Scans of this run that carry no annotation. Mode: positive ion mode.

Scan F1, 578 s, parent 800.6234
86.096 -> I=12,
113.060 -> I=3,
125.000 -> I=6,
140.068 -> I=9,
184.073 -> I=100,
417.296 -> I=4,
679.526 -> I=11,
713.568 -> I=30,
726.600 -> I=3,
757.587 -> I=3

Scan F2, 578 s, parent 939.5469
496.176 -> I=2,
497.181 -> I=14,
524.170 -> I=2,
556.195 -> I=100,
569.203 -> I=6,
574.209 -> I=2,
587.212 -> I=1,
597.204 -> I=2,
629.224 -> I=65,
661.249 -> I=4

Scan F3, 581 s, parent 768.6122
236.149 -> I=3,
546.920 -> I=2,
681.543 -> I=100,
694.573 -> I=34,
768.610 -> I=41

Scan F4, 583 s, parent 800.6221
86.096 -> I=14,
113.060 -> I=4,
125.000 -> I=7,
140.068 -> I=9,
184.073 -> I=100,
417.298 -> I=4,
679.525 -> I=13,
713.571 -> I=33,
726.596 -> I=5,
800.633 -> I=23

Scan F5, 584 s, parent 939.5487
276.225 -> I=2,
374.365 -> I=2,
497.180 -> I=13,
538.198 -> I=2,
556.194 -> I=100,
564.672 -> I=3,
569.205 -> I=3,
574.198 -> I=2,
629.224 -> I=66,
661.250 -> I=6

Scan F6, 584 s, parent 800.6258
86.097 -> I=10,
113.060 -> I=4,
125.000 -> I=4,
140.068 -> I=11,
184.073 -> I=100,
417.297 -> I=5,
679.526 -> I=12,
713.567 -> I=33,
726.601 -> I=6,
800.630 -> I=27

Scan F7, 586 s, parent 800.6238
86.096 -> I=14,
125.000 -> I=6,
140.068 -> I=8,
184.073 -> I=100,
366.874 -> I=3,
417.294 -> I=4,
679.528 -> I=12,
713.570 -> I=35,
726.599 -> I=6,
800.634 -> I=30

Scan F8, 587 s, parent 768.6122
81.070 -> I=2,
406.365 -> I=3,
429.256 -> I=2,
455.150 -> I=2,
665.553 -> I=2,
681.542 -> I=100,
694.574 -> I=31,
709.533 -> I=2,
747.333 -> I=2,
768.612 -> I=41

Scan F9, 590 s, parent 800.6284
86.096 -> I=12,
125.000 -> I=6,
140.068 -> I=7,
184.073 -> I=100,
412.369 -> I=3,
417.298 -> I=5,
641.569 -> I=3,
679.525 -> I=8,
713.567 -> I=49,
726.599 -> I=11

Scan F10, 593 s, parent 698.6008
91.869 -> I=4,
128.870 -> I=3,
144.102 -> I=13,
236.149 -> I=84,
442.353 -> I=12,
456.366 -> I=15,
460.362 -> I=14,
474.376 -> I=37,
698.591 -> I=100

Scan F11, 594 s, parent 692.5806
144.186 -> I=5,
605.510 -> I=100,
618.543 -> I=40,
692.582 -> I=45

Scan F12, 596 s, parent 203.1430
116.072 -> I=5,
133.065 -> I=100,
162.102 -> I=6,
185.133 -> I=7,
203.145 -> I=53

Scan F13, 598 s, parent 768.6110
320.291 -> I=3,
406.365 -> I=3,
449.202 -> I=3,
615.772 -> I=3,
681.542 -> I=100,
694.573 -> I=37,
768.612 -> I=49

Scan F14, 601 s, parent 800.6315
86.097 -> I=10,
125.000 -> I=8,
140.068 -> I=5,
184.073 -> I=100,
417.298 -> I=6,
671.444 -> I=5,
713.566 -> I=58,
726.599 -> I=15,
793.424 -> I=5,
800.640 -> I=36

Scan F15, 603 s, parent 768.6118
236.149 -> I=5,
339.228 -> I=2,
379.316 -> I=3,
439.955 -> I=2,
681.542 -> I=100,
694.573 -> I=36,
749.078 -> I=2,
768.609 -> I=42

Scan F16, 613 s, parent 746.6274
85.101 -> I=3,
113.060 -> I=2,
144.102 -> I=7,
162.113 -> I=5,
184.073 -> I=8,
283.175 -> I=3,
460.399 -> I=100,
659.523 -> I=16,
672.551 -> I=3,
746.629 -> I=96

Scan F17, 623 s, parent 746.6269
83.956 -> I=3,
144.102 -> I=8,
162.111 -> I=4,
164.908 -> I=3,
184.073 -> I=12,
236.148 -> I=4,
460.399 -> I=100,
659.520 -> I=26,
732.552 -> I=3,
746.628 -> I=80

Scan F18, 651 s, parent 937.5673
297.159 -> I=8,
440.347 -> I=4,
470.048 -> I=4,
529.248 -> I=18,
544.233 -> I=5,
557.236 -> I=14,
585.232 -> I=15,
589.267 -> I=9,
617.260 -> I=100,
895.550 -> I=14

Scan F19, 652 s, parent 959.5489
523.233 -> I=14,
527.205 -> I=7,
545.215 -> I=100,
563.226 -> I=8,
567.227 -> I=7,
599.250 -> I=12,
605.235 -> I=14,
649.225 -> I=62,
681.253 -> I=32,
959.550 -> I=36

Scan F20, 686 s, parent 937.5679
253.134 -> I=29,
400.164 -> I=14,
404.197 -> I=100,
432.192 -> I=20,
492.213 -> I=86,
523.233 -> I=32,
599.251 -> I=37,
609.236 -> I=11,
627.243 -> I=73,
659.275 -> I=40

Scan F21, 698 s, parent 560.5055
81.070 -> I=12,
95.086 -> I=12,
110.921 -> I=5,
226.833 -> I=5,
237.156 -> I=5,
391.282 -> I=5,
510.486 -> I=5,
542.497 -> I=11,
560.502 -> I=100

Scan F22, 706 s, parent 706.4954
215.126 -> I=1,
307.110 -> I=1,
327.078 -> I=11,
383.141 -> I=25,
439.203 -> I=54,
495.266 -> I=100,
513.081 -> I=1,
551.328 -> I=49,
607.391 -> I=52,
663.454 -> I=33

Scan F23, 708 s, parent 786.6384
83.060 -> I=2,
85.028 -> I=2,
113.060 -> I=4,
123.092 -> I=2,
124.087 -> I=100,
395.316 -> I=2,
417.299 -> I=7,
430.328 -> I=2,
699.553 -> I=48,
712.585 -> I=9

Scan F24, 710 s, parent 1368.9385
327.079 -> I=4,
383.142 -> I=17,
439.203 -> I=47,
495.266 -> I=100,
551.328 -> I=48,
607.391 -> I=69,
663.453 -> I=78,
861.779 -> I=4,
1062.940 -> I=4,
1219.025 -> I=5

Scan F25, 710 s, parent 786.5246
123.092 -> I=1,
124.087 -> I=100,
417.298 -> I=2,
699.553 -> I=21,
712.585 -> I=5

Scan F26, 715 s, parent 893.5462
92.920 -> I=2,
262.163 -> I=2,
481.186 -> I=6,
482.188 -> I=11,
539.241 -> I=100,
555.222 -> I=5,
614.236 -> I=12,
615.239 -> I=25,
880.627 -> I=2,
893.548 -> I=8

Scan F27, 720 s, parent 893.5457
481.188 -> I=10,
482.190 -> I=16,
510.200 -> I=4,
539.241 -> I=100,
554.212 -> I=2,
555.222 -> I=5,
583.220 -> I=2,
614.238 -> I=17,
615.240 -> I=43,
893.552 -> I=6

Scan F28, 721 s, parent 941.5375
499.208 -> I=9,
527.205 -> I=100,
559.232 -> I=20,
581.239 -> I=31,
603.218 -> I=5,
631.218 -> I=8,
663.240 -> I=6,
859.532 -> I=9,
881.517 -> I=8,
941.540 -> I=8

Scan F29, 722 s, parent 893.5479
481.187 -> I=8,
482.190 -> I=14,
510.202 -> I=4,
538.233 -> I=2,
539.241 -> I=100,
555.223 -> I=3,
583.215 -> I=2,
614.237 -> I=11,
615.241 -> I=31,
893.551 -> I=6

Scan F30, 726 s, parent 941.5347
202.061 -> I=7,
527.203 -> I=100,
559.233 -> I=23,
581.238 -> I=28,
603.228 -> I=10,
631.214 -> I=14,
881.516 -> I=18,
941.532 -> I=12

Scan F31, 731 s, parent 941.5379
194.895 -> I=7,
527.205 -> I=100,
559.231 -> I=32,
581.239 -> I=40,
663.242 -> I=12,
797.399 -> I=7,
859.530 -> I=10,
881.514 -> I=19,
941.536 -> I=42

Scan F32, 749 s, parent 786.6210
85.028 -> I=4,
95.086 -> I=2,
113.059 -> I=6,
142.123 -> I=2,
395.316 -> I=4,
417.298 -> I=14,
606.044 -> I=2,
699.553 -> I=100,
712.585 -> I=13,
786.622 -> I=55

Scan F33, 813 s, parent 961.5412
243.790 -> I=5,
278.198 -> I=5,
343.350 -> I=5,
378.229 -> I=5,
539.240 -> I=100,
561.223 -> I=20,
893.552 -> I=18

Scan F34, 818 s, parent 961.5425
80.997 -> I=3,
459.042 -> I=4,
539.241 -> I=100,
561.224 -> I=16,
619.231 -> I=9,
786.822 -> I=5,
893.553 -> I=14

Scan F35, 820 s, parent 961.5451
96.941 -> I=3,
148.955 -> I=5,
539.241 -> I=100,
561.224 -> I=15,
619.220 -> I=5,
669.109 -> I=4,
784.118 -> I=4,
893.556 -> I=11,
952.574 -> I=4

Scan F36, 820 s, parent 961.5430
81.013 -> I=3,
115.918 -> I=4,
482.242 -> I=4,
539.158 -> I=6,
539.241 -> I=100,
561.224 -> I=14,
605.215 -> I=4,
615.260 -> I=5,
893.546 -> I=14,
915.523 -> I=5

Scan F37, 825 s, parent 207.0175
115.964 -> I=100,
116.972 -> I=6,
133.974 -> I=23,
148.087 -> I=3,
156.991 -> I=6,
165.113 -> I=5,
165.991 -> I=9,
166.097 -> I=2,
184.001 -> I=12,
190.097 -> I=3

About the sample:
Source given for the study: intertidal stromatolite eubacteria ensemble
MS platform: Q Exactive
Preparation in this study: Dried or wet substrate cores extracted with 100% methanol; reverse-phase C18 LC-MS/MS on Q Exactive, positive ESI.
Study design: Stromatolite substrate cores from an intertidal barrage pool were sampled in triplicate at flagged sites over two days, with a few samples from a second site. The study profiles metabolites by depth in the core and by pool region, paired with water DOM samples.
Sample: setting: Middle of pool; extract: methanol (100%); time: day 2; material: stromatolite substrate core; method: C18 reverse phase, positive ESI, Q Exactive; core depth: top
Title: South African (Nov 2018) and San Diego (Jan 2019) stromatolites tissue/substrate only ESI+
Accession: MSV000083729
